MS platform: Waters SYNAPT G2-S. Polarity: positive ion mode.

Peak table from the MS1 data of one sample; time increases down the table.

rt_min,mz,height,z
2.26,105.070,2.2e3,-
2.26,163.075,1.9e3,-
2.31,287.100,3.1e5,-
2.31,130.050,2.8e5,1
2.31,243.134,1.1e5,-
2.31,129.066,3.9e4,-
2.31,136.076,3.3e4,-
2.31,247.107,2.6e4,-
2.31,147.077,2.5e4,-
2.31,383.130,1.3e4,1
2.31,401.141,1.2e4,-
2.31,263.102,1.0e4,-
2.31,134.060,8.9e3,-
2.31,174.055,5.4e3,-
2.31,207.064,4.6e3,-
2.31,214.086,4.5e3,-
2.31,158.060,4.2e3,-
2.31,164.070,2.2e3,-
2.31,259.077,2.2e3,-
2.31,225.123,2.1e3,-
2.31,421.110,1.8e3,-
2.40,118.065,1.8e5,-
2.40,283.115,3.9e4,-
2.40,425.177,2.4e4,-
2.40,397.109,2.1e4,-
2.40,266.120,2.0e4,1
2.40,123.044,1.6e4,-
2.40,241.105,1.5e4,-
2.40,177.054,1.0e4,-
2.40,330.190,9.6e3,-
2.40,281.098,7.0e3,-
2.40,180.066,6.8e3,-
2.40,385.110,5.8e3,-
2.40,467.187,5.6e3,-
2.40,145.029,5.1e3,-
2.40,249.146,4.2e3,-
2.40,285.130,3.9e3,-
2.40,219.063,3.7e3,-
2.40,309.131,3.7e3,-
2.40,177.164,3.0e3,-
2.40,311.146,2.8e3,-
2.40,315.134,2.8e3,-
2.40,353.156,2.5e3,-
2.40,215.125,1.8e3,-
2.45,551.167,1.6e5,-
2.45,375.136,2.2e4,-
2.45,147.044,1.4e4,-
2.45,221.078,1.1e4,-
2.45,340.175,9.7e3,-
2.45,229.104,6.9e3,-
2.45,342.191,5.5e3,-
2.45,443.187,5.1e3,-
2.45,326.195,3.3e3,-
2.45,167.106,3.0e3,-
2.45,179.107,2.5e3,-
2.45,173.132,1.8e3,-
2.45,247.131,1.8e3,-
2.51,350.086,6.3e3,-
2.51,191.143,2.4e3,-
2.51,469.202,2.3e3,-
2.51,316.211,2.0e3,-
2.59,302.196,2.3e4,1
2.59,367.135,1.2e4,-
2.59,361.121,9.3e3,1
2.59,146.060,9.2e3,-
2.59,239.089,6.8e3,-
2.59,191.106,3.6e3,-
2.59,269.136,3.0e3,-
2.65,564.171,8.3e5,-
2.65,225.110,8.9e4,-
2.65,135.044,5.9e4,-
2.65,503.156,1.7e4,-
2.65,369.151,1.1e4,-
2.65,327.125,7.4e3,-
2.65,149.096,6.2e3,-
2.65,164.067,5.7e3,-
2.65,107.049,4.2e3,-
2.65,260.185,3.9e3,-
2.65,182.129,3.1e3,-
2.65,107.086,2.1e3,-
2.65,345.153,1.9e3,-
2.73,374.084,1.5e4,1
2.73,303.086,1.1e4,-
2.73,294.169,1.0e4,-
2.73,266.103,7.0e3,-
2.73,423.161,5.6e3,-
2.73,479.116,5.1e3,-
2.73,328.212,3.9e3,1
2.73,119.086,2.0e3,-
2.79,235.169,4.1e4,-
2.79,451.193,1.8e4,1
2.79,177.127,1.3e4,-
2.79,429.210,1.1e4,1
2.79,163.007,4.9e3,-
2.79,365.120,3.5e3,-
2.79,207.100,3.5e3,-
2.79,217.159,3.3e3,-
2.79,133.065,2.6e3,-
2.79,207.138,2.6e3,-
2.79,357.115,2.3e3,-
